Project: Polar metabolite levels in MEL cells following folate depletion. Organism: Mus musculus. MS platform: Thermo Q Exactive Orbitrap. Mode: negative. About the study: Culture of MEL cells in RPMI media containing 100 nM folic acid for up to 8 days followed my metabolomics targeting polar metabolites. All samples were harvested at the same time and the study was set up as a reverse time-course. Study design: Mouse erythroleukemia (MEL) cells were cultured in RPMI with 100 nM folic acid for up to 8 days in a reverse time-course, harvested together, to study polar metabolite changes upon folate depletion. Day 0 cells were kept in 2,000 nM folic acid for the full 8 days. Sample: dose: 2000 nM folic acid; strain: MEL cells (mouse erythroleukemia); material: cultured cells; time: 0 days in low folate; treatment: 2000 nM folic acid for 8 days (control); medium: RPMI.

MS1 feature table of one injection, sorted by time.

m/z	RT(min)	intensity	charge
117.056	12.71	3.2e4	-
173.083	12.71	3.1e4	-
164.036	12.71	2.8e4	-
136.863	12.71	2.8e4	-
244.060	12.71	2.7e4	-
158.945	12.71	2.7e4	-
127.015	12.71	2.4e4	-
117.020	12.75	3.4e5	-
247.010	12.75	2.9e5	-
87.009	12.75	2.5e5	-
189.005	12.75	8.3e4	-
422.089	12.75	6.0e4	-
134.866	12.75	5.4e4	-
142.999	12.75	4.3e4	-
131.072	12.75	3.7e4	-
410.916	12.75	3.6e4	-
205.833	12.75	2.9e4	-
132.868	12.79	1.1e5	-
258.922	12.79	1.0e5	-
73.030	12.79	7.1e4	-
191.108	12.79	3.9e4	-
233.155	12.79	3.3e4	-
172.918	12.79	3.0e4	-
86.025	12.79	2.8e4	-
221.801	12.79	2.8e4	-
252.055	12.79	2.7e4	-
210.932	12.79	2.7e4	-
126.056	12.79	2.6e4	-
349.043	12.83	4.8e5	1
85.030	12.83	4.6e5	-
276.984	12.83	1.8e5	-
83.014	12.83	1.1e5	-
276.933	12.83	5.1e4	-
228.994	12.83	3.1e4	-
185.155	12.83	2.5e4	-
238.021	12.83	2.4e4	-
125.900	12.87	1.3e5	-
154.966	12.87	1.1e5	-
354.962	12.87	7.6e4	-
275.988	12.87	4.7e4	-
197.959	12.87	4.5e4	-
404.133	12.87	2.5e4	-
580.261	12.91	6.1e4	-
336.900	12.91	4.4e4	-
242.962	12.91	3.6e4	-
524.985	12.95	3.9e5	1
87.009	12.95	2.4e5	-
197.987	12.95	1.5e5	-
338.050	12.95	1.2e5	-
546.952	12.95	7.7e4	-
326.044	12.95	5.0e4	-
177.041	12.95	2.6e4	-
229.013	12.95	2.6e4	-
265.021	12.95	2.4e4	-
219.052	12.95	2.4e4	-
78.959	12.99	2.1e5	-
96.978	12.99	1.7e5	-
191.012	12.99	1.1e5	-
278.999	12.99	9.2e4	-
339.201	12.99	7.2e4	-
261.989	12.99	5.8e4	-
272.973	12.99	3.6e4	-
445.018	12.99	3.6e4	-
307.066	12.99	3.5e4	-
150.939	12.99	3.1e4	-
205.000	12.99	2.7e4	-
130.999	12.99	2.7e4	-
199.098	12.99	2.7e4	-
138.971	12.99	2.7e4	-
337.042	12.99	2.4e4	-
191.029	13.03	1.0e5	-
312.009	13.03	8.0e4	-
356.977	13.03	7.3e4	-
603.897	13.03	4.4e4	-
191.032	13.03	4.1e4	-
295.997	13.03	3.6e4	-
390.117	13.03	3.4e4	-
205.036	13.03	3.0e4	-
164.036	13.03	2.8e4	-
487.203	13.03	2.6e4	-
103.040	13.03	2.5e4	-
540.958	13.05	6.7e4	-
574.909	13.05	5.7e4	-
562.935	13.05	4.5e4	-
440.073	13.05	4.2e4	-
131.072	13.05	3.3e4	-
152.928	13.05	2.9e4	-
389.987	13.05	2.8e4	-
501.218	13.05	2.7e4	-
559.933	13.08	5.0e5	1
362.052	13.08	2.5e5	-
78.959	13.08	2.0e5	-
220.505	13.08	1.6e5	-
279.462	13.08	7.4e4	-
450.950	13.08	7.0e4	-
532.970	13.08	6.4e4	-
289.011	13.08	5.7e4	-
565.951	13.08	5.6e4	-
551.948	13.08	5.6e4	-
370.022	13.08	5.1e4	-
570.924	13.08	4.7e4	-
138.988	13.08	4.2e4	-
211.098	13.08	3.8e4	-
260.489	13.08	3.8e4	-
286.950	13.08	3.2e4	-
168.013	13.08	3.2e4	-
158.926	13.08	3.1e4	-
383.048	13.08	3.1e4	-
74.994	13.08	3.1e4	-
323.030	13.08	3.1e4	-
257.968	13.08	3.0e4	-
160.062	13.08	2.9e4	-
212.003	13.08	2.7e4	-
464.001	13.08	2.4e4	-
278.003	13.08	2.4e4	-
132.982	13.08	2.4e4	-
579.030	13.10	4.8e5	1
116.983	13.10	4.3e5	-
581.915	13.10	1.7e5	1
272.472	13.10	8.8e4	-
565.936	13.10	5.0e4	-
174.948	13.10	3.8e4	-
340.995	13.10	2.7e4	-
180.522	13.10	2.4e4	-
259.047	13.13	3.6e4	-
601.011	13.13	3.5e4	-
376.101	13.13	2.9e4	-
374.969	13.13	2.8e4	-
297.048	13.13	2.7e4	-
244.047	13.15	8.4e4	-
277.057	13.15	4.0e4	-
174.018	13.17	3.3e5	-
351.058	13.17	1.2e5	-
386.931	13.17	5.1e4	-
323.063	13.17	4.0e4	-
158.994	13.17	3.3e4	-
166.015	13.20	3.4e4	-
288.951	13.22	5.1e4	-
154.976	13.22	4.2e4	-
90.028	13.22	3.1e4	-
240.054	13.22	3.0e4	-
226.030	13.25	5.4e5	2
361.043	13.25	9.3e4	-
475.050	13.25	7.3e4	-
234.873	13.25	3.1e4	-
213.079	13.25	2.4e4	-
169.088	13.27	2.4e4	-
213.187	13.27	2.4e4	-
314.909	13.30	5.9e4	-
136.965	13.32	4.8e5	-
312.997	13.32	7.8e4	-
170.998	13.32	6.2e4	-
210.973	13.32	5.9e4	-
497.974	13.32	4.7e4	-
175.033	13.32	4.3e4	-
176.936	13.32	4.1e4	-
238.871	13.32	3.3e4	-
237.872	13.32	3.3e4	-
226.182	13.32	2.7e4	-
240.872	13.35	4.6e4	-
162.894	13.35	2.5e4	-
242.874	13.35	2.4e4	-
127.040	13.42	2.9e4	-
294.905	13.45	2.7e4	-
205.000	13.45	2.7e4	-
366.516	13.47	4.2e4	-
175.017	13.47	3.5e4	-
238.890	13.47	3.1e4	-
141.020	13.47	2.3e4	-
142.999	13.50	1.2e5	-
224.917	13.50	2.4e4	-
347.027	13.52	1.1e5	1
214.833	13.52	3.3e4	-
125.901	13.55	1.2e5	-
238.021	13.55	6.0e4	-
228.994	13.55	4.8e4	-
164.984	13.55	3.2e4	-
187.062	13.55	2.4e4	-
279.471	13.57	3.2e4	-
537.980	13.65	7.2e4	-
227.093	13.65	2.4e4	-
96.978	13.70	1.6e5	-
145.099	13.70	7.7e4	-
206.951	13.70	3.0e4	-
205.833	13.70	2.6e4	-
203.835	13.70	2.5e4	-
297.918	13.72	2.5e4	-
117.020	13.75	2.6e5	-
134.866	13.75	1.2e5	-
153.113	13.77	2.0e5	-
132.868	13.77	1.8e5	-
115.004	13.77	1.7e5	-
210.932	13.77	4.4e4	-
223.799	13.77	3.1e4	-
254.016	13.80	4.1e5	1
94.993	13.80	2.7e5	-
226.997	13.80	1.5e5	-
208.935	13.80	9.1e4	-
126.020	13.80	2.8e4	-
140.011	13.80	2.4e4	-
